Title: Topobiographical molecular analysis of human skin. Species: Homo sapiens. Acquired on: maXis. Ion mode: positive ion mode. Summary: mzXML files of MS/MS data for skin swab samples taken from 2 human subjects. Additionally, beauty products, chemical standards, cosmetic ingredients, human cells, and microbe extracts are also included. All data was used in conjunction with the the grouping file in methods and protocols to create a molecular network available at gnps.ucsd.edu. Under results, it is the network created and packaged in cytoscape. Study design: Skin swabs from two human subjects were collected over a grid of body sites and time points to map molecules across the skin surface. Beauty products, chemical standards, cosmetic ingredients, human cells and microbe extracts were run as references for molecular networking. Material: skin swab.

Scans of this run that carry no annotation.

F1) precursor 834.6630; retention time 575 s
121.101 10
173.151 12
174.150 10
207.100 10
215.159 9
247.248 9
262.195 10
275.223 8
307.262 14
309.277 100
310.278 26
337.113 11
365.133 11
514.358 8
515.378 10
543.324 9
636.441 9
832.701 8

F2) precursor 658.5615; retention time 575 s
95.080 11
141.111 21
214.140 10
229.141 12
284.266 8
307.102 8
307.261 13
309.278 100
310.278 18
317.167 9
322.233 8
339.331 8
365.133 11
366.129 9
401.254 8
415.266 10
641.618 11
656.491 15

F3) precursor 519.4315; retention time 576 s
98.982 100
105.031 23
129.987 9
141.162 80
177.090 83
178.091 20
179.094 11
239.138 100
240.142 16
251.045 7
257.145 8
377.193 12
378.191 9
379.294 42
379.437 7
380.301 11
384.238 7
517.417 11

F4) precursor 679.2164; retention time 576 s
243.094 1
281.246 2
283.262 3
284.266 2
299.249 1
309.274 1
323.295 2
337.103 39
337.174 2
338.105 16
339.109 3
365.133 100
366.137 17
367.138 3
663.448 1
675.972 2
676.610 4
677.614 2

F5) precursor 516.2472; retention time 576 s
98.984 25
105.032 37
106.036 7
119.082 6
141.164 24
177.089 100
178.093 14
206.037 6
233.909 7
239.137 24
329.186 7
377.194 19
378.193 15
379.294 30
380.306 7
381.104 8
513.349 7
513.395 10

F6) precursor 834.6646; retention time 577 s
109.062 11
109.105 10
115.070 13
115.113 12
125.059 11
175.140 12
193.088 12
267.172 11
309.275 100
310.277 15
337.096 16
365.126 13
447.309 13
583.458 11
831.603 25
832.597 18
832.643 12
832.686 43

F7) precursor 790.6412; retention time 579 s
205.084 49
207.122 22
233.074 38
235.093 21
261.074 38
279.086 68
305.172 29
309.275 100
337.106 51
338.104 28
352.143 21
409.275 22
467.294 28
563.377 23
710.551 26
773.601 22
787.597 24
788.651 47

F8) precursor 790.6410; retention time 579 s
153.054 37
173.157 30
187.074 38
205.083 37
214.157 36
233.077 70
251.089 48
261.070 57
262.075 31
283.263 32
293.159 33
309.275 100
310.278 46
337.099 31
505.289 31
617.402 34
787.583 60
788.602 52

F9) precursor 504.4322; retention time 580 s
107.967 4
111.039 4
116.081 4
133.099 4
139.053 8
151.052 5
153.065 4
178.115 4
179.100 7
209.130 5
223.142 100
224.148 10
239.149 4
241.151 4
280.899 5
363.301 26
364.300 7
457.338 4

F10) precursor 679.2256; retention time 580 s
185.127 1
193.118 1
214.157 1
233.173 1
283.260 3
284.266 2
307.262 2
337.103 39
337.195 2
338.107 12
365.134 100
366.137 23
367.142 3
663.445 1
675.452 1
676.514 1
676.607 4
677.608 2

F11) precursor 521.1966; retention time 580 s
98.983 85
100.120 13
105.033 13
131.082 17
141.162 81
143.116 14
150.141 13
178.097 14
239.138 70
257.149 15
338.098 17
350.325 15
379.294 100
380.300 41
480.517 38
481.319 14
518.447 22
519.443 27

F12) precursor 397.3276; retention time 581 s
91.051 37
105.069 37
107.084 43
129.055 38
131.082 37
145.103 37
175.949 33
177.087 64
183.109 37
195.118 37
199.069 35
260.937 40
299.155 48
316.297 35
339.112 35
377.322 54
378.330 51
395.361 100

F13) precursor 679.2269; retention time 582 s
151.095 1
272.204 1
283.261 7
298.734 1
308.261 2
330.299 1
337.103 45
338.106 13
339.110 2
365.134 100
366.137 20
367.138 3
392.254 2
487.340 2
676.611 6
677.482 2
677.521 1
677.619 5

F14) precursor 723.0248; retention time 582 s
177.087 8
231.191 7
233.171 8
283.262 100
284.263 24
297.279 7
308.262 8
337.101 10
365.131 12
377.190 10
381.110 11
600.279 7
714.031 9
719.623 8
720.533 8
720.635 61
721.319 97
721.514 6

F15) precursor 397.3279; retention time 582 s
125.092 42
129.052 67
132.090 48
133.083 60
145.105 40
147.106 37
154.988 37
177.087 68
195.120 98
202.131 37
205.190 40
226.948 37
299.157 100
337.104 60
378.330 38
379.212 45
379.340 37
395.370 58

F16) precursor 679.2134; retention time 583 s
195.110 2
267.166 2
283.259 12
284.268 4
337.103 41
337.305 2
338.103 10
339.105 3
361.236 3
365.133 100
366.136 27
367.138 6
377.231 3
379.243 2
663.445 2
675.597 2
676.603 4
677.625 3

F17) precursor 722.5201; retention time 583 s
117.087 14
173.151 11
177.090 8
231.189 9
233.173 8
283.261 100
284.263 25
307.260 12
308.266 7
337.104 7
365.132 6
379.166 7
381.107 18
383.107 7
718.615 8
719.517 7
719.647 7
720.633 51

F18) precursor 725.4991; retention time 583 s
115.109 13
117.088 12
173.151 22
283.261 17
337.104 55
365.127 12
381.110 24
381.258 11
382.113 14
641.456 9
721.326 18
721.642 9
722.323 55
722.550 100
722.639 11
723.052 67
723.327 12
723.551 38

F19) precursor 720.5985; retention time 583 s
117.090 12
133.086 7
231.186 6
283.261 100
284.266 19
307.257 8
309.274 6
365.137 7
378.195 7
381.105 12
397.377 7
714.042 9
716.350 8
716.553 7
717.368 8
718.370 6
718.564 11
718.612 9

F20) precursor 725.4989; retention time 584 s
115.111 15
116.115 10
117.092 10
173.151 29
235.058 9
283.265 11
284.265 11
337.101 34
338.109 9
365.130 15
381.108 16
721.644 11
722.324 37
722.548 80
722.641 19
723.055 100
723.319 21
723.554 53

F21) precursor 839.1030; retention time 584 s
99.078 36
173.153 46
185.135 67
227.195 65
233.174 67
245.192 34
279.084 41
297.095 39
309.278 62
310.277 100
337.105 41
349.271 34
429.274 34
835.554 34
835.700 45
836.640 55
836.719 76
837.405 36

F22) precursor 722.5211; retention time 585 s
115.110 15
117.090 16
173.153 23
283.262 100
284.267 40
337.099 15
365.134 11
369.289 11
381.109 25
382.108 19
599.284 11
714.043 10
714.548 12
717.038 10
719.483 10
720.500 15
720.533 13
720.633 85

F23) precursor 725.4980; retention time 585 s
115.112 9
165.129 6
173.152 12
231.195 8
283.264 6
337.103 18
338.102 7
381.107 14
714.029 7
714.536 11
715.036 7
721.321 10
721.636 10
722.322 39
722.551 100
723.053 100
723.328 12
723.559 43

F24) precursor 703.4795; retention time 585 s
173.149 3
227.954 2
253.066 2
254.145 2
270.219 3
294.147 2
309.139 2
309.279 6
311.291 2
343.156 2
361.234 2
365.135 100
366.137 11
440.275 2
699.569 3
700.532 3
701.502 3
701.576 2

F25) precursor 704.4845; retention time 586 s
105.032 2
164.076 2
182.902 1
227.195 2
235.060 2
281.272 2
309.274 4
344.148 2
365.134 100
366.138 16
367.139 4
411.365 2
685.598 2
701.491 2
701.525 2
702.477 2
702.520 3
702.620 3

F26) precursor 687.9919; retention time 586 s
111.117 8
158.964 14
173.152 8
231.192 9
247.238 11
255.230 19
295.260 9
297.269 8
309.277 100
310.283 28
337.112 11
345.196 8
365.128 9
385.952 9
411.363 13
436.252 8
685.390 10
685.523 14

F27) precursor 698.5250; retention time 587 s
135.075 17
161.059 23
163.074 19
181.048 25
207.062 23
235.058 30
253.067 64
271.080 17
309.131 44
327.142 83
328.147 44
365.193 14
439.266 100
440.267 19
495.321 13
551.389 21
681.525 21
695.621 14

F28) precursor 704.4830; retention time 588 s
175.128 2
182.048 2
283.259 2
289.135 2
309.275 6
310.286 3
327.763 2
343.151 2
365.134 100
366.136 22
367.135 4
379.249 2
479.245 4
701.506 3
701.570 3
701.647 2
702.515 2
702.622 4

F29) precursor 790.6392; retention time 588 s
113.106 16
118.074 13
123.114 14
205.085 26
227.180 19
232.173 13
251.149 13
261.082 13
307.262 15
309.275 100
310.280 30
337.097 22
405.271 14
473.270 13
535.346 19
590.408 14
787.570 15
788.660 18

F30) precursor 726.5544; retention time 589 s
115.110 19
173.149 49
214.156 29
231.196 17
233.172 20
243.173 19
253.072 14
269.714 12
270.224 14
289.234 13
327.144 13
328.258 12
381.114 22
439.267 16
722.559 12
723.049 20
724.051 13
725.028 100

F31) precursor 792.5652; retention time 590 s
116.082 15
203.182 9
216.924 10
301.924 10
309.278 79
310.284 18
311.281 10
331.720 9
337.101 13
348.144 12
366.149 12
414.383 9
534.345 13
646.458 10
789.535 14
789.673 11
790.556 14
790.674 100

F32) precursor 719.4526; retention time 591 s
105.034 10
115.110 11
133.082 9
173.154 24
177.088 14
231.190 10
233.172 10
265.780 8
269.715 10
283.262 100
284.268 31
298.740 12
301.217 10
309.276 10
328.279 8
714.035 8
714.553 10
717.359 11

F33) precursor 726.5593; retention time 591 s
115.110 35
173.153 54
175.128 24
189.054 21
214.151 22
231.195 35
232.194 25
233.170 22
243.173 24
253.070 22
272.699 24
327.138 26
337.103 63
381.105 22
382.109 22
723.054 26
723.557 42
725.026 100

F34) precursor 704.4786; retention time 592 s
107.045 3
110.105 3
133.060 3
158.961 3
163.076 3
244.172 2
270.216 3
272.168 3
291.215 3
330.147 2
338.142 3
343.146 5
365.134 100
366.135 27
367.136 4
480.252 2
687.534 3
701.499 3

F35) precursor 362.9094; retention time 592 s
105.030 24
106.036 11
107.039 4
107.963 4
139.036 4
158.962 8
163.072 100
164.075 30
165.078 8
181.126 4
198.927 4
213.009 4
226.954 4
243.093 5
255.929 4
351.841 4
361.181 4
361.235 3

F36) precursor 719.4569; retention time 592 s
105.033 18
111.071 14
173.152 35
175.126 15
177.087 23
214.151 21
231.191 24
233.169 15
241.197 20
269.714 31
270.218 20
283.262 100
307.254 13
347.275 17
365.132 16
377.198 13
381.105 40
714.041 23

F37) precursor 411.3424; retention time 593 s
95.086 24
105.030 24
105.069 25
107.967 23
109.098 28
111.117 25
119.082 43
129.987 31
148.118 28
158.961 25
176.120 29
177.089 100
223.170 28
243.933 24
251.040 35
273.167 24
359.249 26
377.267 24

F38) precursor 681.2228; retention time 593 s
181.048 2
209.075 1
226.947 2
253.070 2
280.256 1
283.262 2
337.103 48
338.107 13
339.106 2
365.134 100
365.191 2
366.137 24
367.139 5
368.142 1
439.263 2
551.394 1
677.605 1
679.527 2

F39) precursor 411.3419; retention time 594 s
107.090 88
121.100 67
135.123 61
140.154 67
141.109 70
159.122 73
164.078 61
174.097 88
177.086 97
184.884 67
192.180 70
195.102 100
251.048 64
273.038 64
340.042 82
367.122 64
387.202 82
390.205 64

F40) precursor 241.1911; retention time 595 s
95.088 52
97.099 57
105.034 78
123.111 65
126.972 100
154.924 43
158.969 43
174.171 50
204.055 41
208.053 46
217.950 52
219.933 43
220.907 41
222.048 48
230.072 46
233.930 48
238.947 54
239.168 41

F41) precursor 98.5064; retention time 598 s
85.944 65
90.008 100
96.962 61

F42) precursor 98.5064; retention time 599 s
88.505 6
89.505 42
90.008 11
90.503 7
96.514 7
98.510 100

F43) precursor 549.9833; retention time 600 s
105.031 13
113.965 10
115.956 18
133.963 10
470.981 10
508.986 15
509.477 14
525.988 13
526.992 84
527.050 13
527.490 38
527.988 28
530.506 13
534.610 10
536.981 13
538.495 100
539.002 21
539.497 17

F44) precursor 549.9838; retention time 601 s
115.953 71
116.951 11
133.964 23
441.992 13
458.511 12
508.959 20
509.977 14
518.969 13
525.968 18
526.965 79
527.473 41
536.014 11
537.963 11
538.473 100
538.978 43
539.470 24
540.480 22
546.736 11

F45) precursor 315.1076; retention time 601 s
105.028 36
106.030 8
109.025 8
149.052 100
150.055 17
177.082 39
178.088 11
189.027 9
207.040 7
208.938 6
222.876 8
230.883 6
246.941 7
248.881 6
263.218 7
280.175 7
280.854 7
282.726 7
